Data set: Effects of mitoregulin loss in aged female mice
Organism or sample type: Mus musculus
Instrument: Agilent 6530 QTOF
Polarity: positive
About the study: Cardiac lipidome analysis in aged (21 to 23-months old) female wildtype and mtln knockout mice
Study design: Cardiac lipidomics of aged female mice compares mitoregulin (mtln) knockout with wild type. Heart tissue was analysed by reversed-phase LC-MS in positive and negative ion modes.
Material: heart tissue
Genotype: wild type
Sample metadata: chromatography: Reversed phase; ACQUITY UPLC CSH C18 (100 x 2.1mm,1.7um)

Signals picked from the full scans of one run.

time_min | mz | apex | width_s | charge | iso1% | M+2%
13.35 | 1456.014 | 3.9e3 | 9 | 1 | 90 | 45
13.35 | 492.403 | 1.6e3 | 9 | - | - | -
13.37 | 647.457 | 4.6e3 | 10 | - | - | -
13.37 | 964.822 | 3.4e3 | 6 | 1 | 68 | -
13.38 | 1004.855 | 2.1e4 | 6 | 1 | 69 | -
13.38 | 1473.043 | 1.7e4 | 6 | 1 | 90 | 42
13.39 | 1050.845 | 3.0e3 | 10 | 1 | 71 | 49
13.39 | 986.806 | 2.1e3 | 4 | 1 | 74 | -
13.39 | 1027.835 | 1.9e3 | 9 | - | - | -
13.40 | 904.828 | 2.1e4 | 6 | 1 | 65 | 22
13.40 | 1068.889 | 6.9e3 | 7 | 1 | 80 | -
13.40 | 940.799 | 5.9e3 | 4 | - | - | -
13.40 | 344.227 | 4.1e3 | 17 | - | - | -
13.40 | 1010.866 | 3.4e3 | 4 | - | - | -
13.40 | 995.726 | 3.3e3 | 6 | - | - | -
13.40 | 915.767 | 2.3e3 | 6 | - | - | -
13.40 | 1021.739 | 2.2e3 | 4 | - | - | -
13.41 | 825.692 | 7.1e3 | 6 | 1 | 59 | 21
13.41 | 1003.773 | 6.4e3 | 9 | - | - | -
13.41 | 1499.058 | 5.7e3 | 8 | 1 | 94 | 48
13.41 | 1082.907 | 4.3e3 | 8 | 1 | 83 | 46
13.41 | 939.757 | 2.3e3 | 7 | - | - | -
13.41 | 841.664 | 2.1e3 | 6 | 1 | 58 | 32
13.41 | 1011.855 | 1.6e3 | 10 | - | - | -
13.44 | 960.803 | 1.4e4 | 7 | 1 | 70 | -
13.44 | 1024.831 | 1.2e4 | 14 | 1 | 80 | 36
13.44 | 867.682 | 1.0e4 | 5 | 1 | 63 | 28
13.44 | 1680.420 | 3.3e3 | 4 | 1 | 127 | 76
13.45 | 979.788 | 8.1e3 | 4 | - | - | -
13.45 | 1058.905 | 6.9e3 | 9 | 1 | 69 | 27
13.45 | 807.572 | 1.6e3 | 9 | - | - | -
13.46 | 977.818 | 1.2e4 | 11 | - | - | -
13.46 | 1044.890 | 1.1e4 | 9 | 1 | 69 | -
13.48 | 862.756 | 1.6e3 | 4 | 1 | 47 | -
13.50 | 914.800 | 5.5e3 | 11 | 1 | 60 | -
13.50 | 1040.793 | 2.5e3 | 7 | 1 | 70 | -
13.50 | 855.745 | 2.0e3 | 9 | 1 | 71 | -
13.51 | 289.293 | 3.4e3 | 122 | - | - | -
13.52 | 986.878 | 5.4e3 | 6 | - | - | -
13.52 | 913.795 | 4.8e3 | 5 | - | - | -
13.52 | 187.060 | 2.1e3 | 8 | - | - | -
13.52 | 300.145 | 1.7e3 | 10 | - | - | -
13.53 | 1066.809 | 4.8e3 | 9 | 1 | 80 | -
13.53 | 240.152 | 2.1e3 | 22 | - | - | -
13.53 | 196.127 | 1.9e3 | 54 | - | - | -
13.54 | 940.820 | 1.1e4 | 7 | 1 | 54 | -
13.54 | 939.811 | 8.0e3 | 9 | - | - | -
13.54 | 881.757 | 5.6e3 | 7 | 1 | 57 | 22
13.54 | 793.122 | 2.0e3 | 6 | - | - | -
13.58 | 330.335 | 2.3e3 | 17 | - | - | -
13.59 | 911.788 | 9.2e3 | 18 | 1 | 57 | -
13.59 | 917.706 | 3.0e3 | 8 | 1 | 68 | -
13.59 | 1351.372 | 2.0e3 | 5 | - | - | -
13.60 | 911.774 | 9.0e3 | 9 | - | - | -
13.60 | 289.290 | 3.7e3 | 11 | - | - | -
13.60 | 330.332 | 2.2e3 | 9 | - | - | -
13.60 | 1352.353 | 2.0e3 | 5 | - | - | -
13.60 | 1050.840 | 1.9e3 | 10 | - | - | -
13.61 | 937.792 | 1.7e4 | 9 | 1 | 39 | -
13.61 | 979.837 | 1.4e4 | 5 | - | - | -
13.61 | 1070.898 | 3.8e3 | 10 | 1 | 79 | -
13.61 | 808.729 | 3.4e3 | 9 | 1 | 51 | 21
13.61 | 917.690 | 3.3e3 | 7 | 1 | 62 | -
13.61 | 933.833 | 3.0e3 | 8 | - | - | -
13.61 | 1084.921 | 2.8e3 | 9 | 1 | 64 | 35
13.63 | 978.846 | 2.2e4 | 9 | - | - | -
13.63 | 965.821 | 3.0e3 | 9 | - | - | -
13.63 | 1301.043 | 1.8e3 | 5 | 1 | 78 | -
13.64 | 943.710 | 1.8e4 | 6 | 1 | 68 | -
13.64 | 1004.860 | 1.7e4 | 9 | 1 | 73 | -
13.64 | 651.032 | 3.3e3 | 6 | 2 | 83 | -
13.65 | 217.102 | 5.4e3 | 9 | - | - | -
13.65 | 1012.829 | 1.9e3 | 6 | 1 | 63 | -
13.66 | 300.198 | 6.8e3 | 9 | - | - | -
13.66 | 990.840 | 2.7e3 | 11 | 1 | 68 | -
13.66 | 1012.863 | 2.1e3 | 7 | - | - | -
13.66 | 242.282 | 2.0e3 | 11 | - | - | -
13.66 | 673.587 | 1.9e3 | 6 | 1 | 50 | -
13.67 | 1423.028 | 8.1e3 | 9 | 1 | 89 | 42
13.69 | 834.748 | 2.3e4 | 7 | 1 | 57 | -
13.69 | 1044.885 | 1.4e4 | 9 | 1 | 75 | -
13.69 | 1030.867 | 5.2e3 | 11 | 1 | 72 | -
13.69 | 919.828 | 2.8e3 | 5 | - | - | -
13.69 | 1405.995 | 2.3e3 | 8 | 1 | 90 | -
13.70 | 969.729 | 2.2e4 | 6 | 1 | 69 | -
13.70 | 905.771 | 1.1e4 | 5 | 1 | 41 | -
13.70 | 1058.906 | 9.7e3 | 9 | 1 | 73 | 30
13.70 | 866.733 | 4.4e3 | 7 | - | - | -
13.70 | 986.841 | 1.7e3 | 8 | - | - | -
13.71 | 979.779 | 1.3e4 | 3 | - | - | -
13.71 | 945.849 | 1.0e4 | 13 | - | - | -
13.71 | 932.818 | 7.1e3 | 5 | - | - | -
13.72 | 865.719 | 7.2e3 | 6 | - | - | -
13.72 | 1449.032 | 3.5e3 | 5 | 1 | 78 | 36
13.72 | 1090.872 | 3.1e3 | 6 | 1 | 65 | 41
13.72 | 988.832 | 2.4e3 | 11 | - | - | -
13.72 | 867.726 | 1.6e3 | 4 | 1 | 42 | -
13.73 | 891.738 | 1.3e4 | 6 | 1 | 63 | 26
13.73 | 261.131 | 4.9e3 | 18 | - | - | -
13.73 | 331.161 | 4.2e3 | 14 | 1 | 22 | -
13.73 | 1449.049 | 3.1e3 | 10 | 1 | 87 | 40
13.73 | 988.822 | 2.5e3 | 7 | 1 | 78 | -
13.73 | 1047.895 | 1.9e3 | 9 | - | - | -
13.73 | 388.253 | 1.8e3 | 20 | - | - | -
13.73 | 305.156 | 1.7e3 | 14 | - | - | -
13.74 | 317.145 | 9.7e3 | 16 | 1 | 13 | -
13.74 | 910.777 | 6.2e3 | 5 | - | - | -
13.74 | 225.209 | 2.6e3 | 14 | - | - | -
13.74 | 908.730 | 2.3e3 | 3 | - | - | -
13.74 | 909.734 | 2.1e3 | 5 | - | - | -
13.74 | 239.222 | 1.9e3 | 11 | - | - | -
13.74 | 211.194 | 1.7e3 | 15 | - | - | -
13.76 | 303.129 | 7.8e3 | 16 | - | - | -
13.76 | 972.872 | 6.1e3 | 10 | - | - | -
13.76 | 907.742 | 3.1e3 | 5 | - | - | -
13.77 | 771.736 | 1.8e3 | 6 | - | - | -
13.77 | 648.463 | 1.8e3 | 22 | - | - | -
13.78 | 492.406 | 1.7e3 | 14 | - | - | -
13.78 | 1084.918 | 1.7e3 | 15 | - | - | -
13.79 | 971.746 | 2.1e4 | 11 | 1 | 64 | 30
13.79 | 1017.880 | 7.4e3 | 7 | - | - | -
13.79 | 998.852 | 5.3e3 | 3 | - | - | -
13.79 | 509.447 | 4.0e3 | 6 | 2 | 56 | -
13.79 | 846.759 | 2.8e3 | 8 | - | - | -
13.79 | 806.568 | 2.6e3 | 23 | - | - | -
13.79 | 1014.736 | 1.9e3 | 9 | 1 | 65 | -
13.80 | 945.730 | 2.5e4 | 15 | 1 | 64 | 29
13.80 | 980.862 | 1.9e4 | 7 | 1 | 67 | -
13.80 | 946.739 | 1.6e4 | 11 | 1 | 45 | -
13.80 | 1007.884 | 1.2e4 | 7 | - | - | -
13.80 | 917.767 | 4.3e3 | 6 | - | - | -
13.80 | 1052.869 | 2.1e3 | 11 | 1 | 75 | -
13.80 | 1023.758 | 2.1e3 | 12 | - | - | -
13.80 | 854.756 | 1.8e3 | 6 | - | - | -
13.82 | 240.155 | 1.7e3 | 9 | - | - | -
13.82 | 882.789 | 1.6e3 | 5 | 1 | 50 | -
13.83 | 1012.893 | 2.6e3 | 9 | - | - | -
13.85 | 834.758 | 2.4e4 | 7 | 1 | 53 | 18
13.85 | 885.862 | 8.1e3 | 7 | - | - | -
13.85 | 857.827 | 5.3e3 | 6 | - | - | -
13.85 | 858.830 | 4.7e3 | 6 | 1 | 42 | -
13.85 | 866.817 | 4.4e3 | 6 | 1 | 58 | -
13.85 | 916.885 | 3.4e3 | 3 | - | - | -
13.85 | 478.387 | 3.0e3 | 22 | - | - | -
13.85 | 856.784 | 2.3e3 | 6 | - | - | -
13.86 | 796.740 | 1.6e4 | 6 | 1 | 59 | 17
13.86 | 910.790 | 1.2e4 | 6 | - | - | -
13.86 | 981.825 | 1.1e4 | 4 | - | - | -
13.86 | 1060.927 | 8.9e3 | 8 | - | - | -
13.86 | 997.755 | 4.5e3 | 14 | - | - | -
13.86 | 1646.518 | 2.0e3 | 4 | 1 | 125 | 66
13.86 | 843.684 | 1.9e3 | 5 | 1 | 67 | 38
13.86 | 835.605 | 1.7e3 | 23 | - | - | -
13.88 | 1026.853 | 1.3e4 | 9 | 1 | 75 | 33
13.88 | 1047.919 | 9.1e3 | 8 | 1 | 45 | 16
13.88 | 827.718 | 8.4e3 | 5 | - | - | -
13.88 | 1062.934 | 2.9e3 | 8 | - | - | -
13.88 | 1665.487 | 2.6e3 | 4 | 1 | 127 | 68
13.88 | 990.875 | 2.3e3 | 6 | 1 | 80 | -
13.88 | 704.633 | 1.7e3 | 6 | - | - | -
13.89 | 962.825 | 2.0e4 | 9 | 1 | 67 | -
13.89 | 1005.838 | 2.0e3 | 4 | - | - | -
13.89 | 1658.450 | 1.6e3 | 4 | 1 | 86 | -
13.90 | 869.704 | 8.9e3 | 5 | 1 | 60 | -
13.90 | 1684.465 | 4.3e3 | 5 | 1 | 128 | -
13.90 | 1692.509 | 3.0e3 | 5 | 1 | 52 | 34
13.90 | 989.840 | 1.9e3 | 10 | - | - | -
13.91 | 921.853 | 9.2e3 | 6 | - | - | -
13.91 | 864.782 | 1.8e3 | 11 | 1 | 57 | -
13.92 | 369.353 | 5.6e3 | 10 | 1 | 35 | -
13.93 | 895.720 | 2.2e4 | 10 | 1 | 62 | 30
13.93 | 666.622 | 3.2e3 | 8 | 1 | 47 | -
13.93 | 1042.816 | 2.8e3 | 8 | 1 | 75 | -
13.95 | 917.837 | 3.7e3 | 9 | - | - | -
13.97 | 915.819 | 6.0e3 | 11 | - | - | -
13.97 | 857.769 | 3.2e3 | 7 | - | - | -
13.99 | 883.785 | 5.1e3 | 14 | - | - | -
13.99 | 601.522 | 2.0e3 | 9 | - | - | -
14.01 | 941.833 | 7.6e3 | 10 | - | - | -
14.02 | 974.876 | 9.3e3 | 6 | - | - | -
14.02 | 903.485 | 7.3e3 | 8 | - | - | -
14.02 | 1068.832 | 4.3e3 | 8 | 1 | 79 | 43
14.02 | 358.367 | 2.2e3 | 80 | - | - | -
14.06 | 1000.867 | 2.9e3 | 7 | - | - | -
14.06 | 936.831 | 2.4e3 | 9 | - | - | -
14.06 | 317.324 | 1.8e3 | 56 | - | - | -
14.06 | 894.809 | 1.7e3 | 3 | - | - | -
14.08 | 939.823 | 1.4e4 | 11 | - | - | -
14.08 | 909.811 | 1.2e4 | 7 | 1 | 37 | 10
14.08 | 913.810 | 7.4e3 | 11 | - | - | -
14.09 | 856.777 | 2.3e3 | 8 | - | - | -
14.11 | 947.752 | 1.3e4 | 16 | - | - | -
14.11 | 948.774 | 9.4e3 | 14 | 1 | 52 | -
14.11 | 810.757 | 4.3e3 | 8 | 1 | 65 | -
14.12 | 1008.898 | 2.5e4 | 8 | 1 | 63 | -
14.12 | 1046.914 | 1.2e4 | 8 | 1 | 73 | -
14.12 | 945.738 | 5.2e3 | 4 | - | - | -
14.12 | 992.874 | 2.9e3 | 11 | - | - | -
14.14 | 1060.930 | 8.7e3 | 7 | 1 | 72 | -
14.14 | 1007.876 | 6.3e3 | 6 | - | - | -
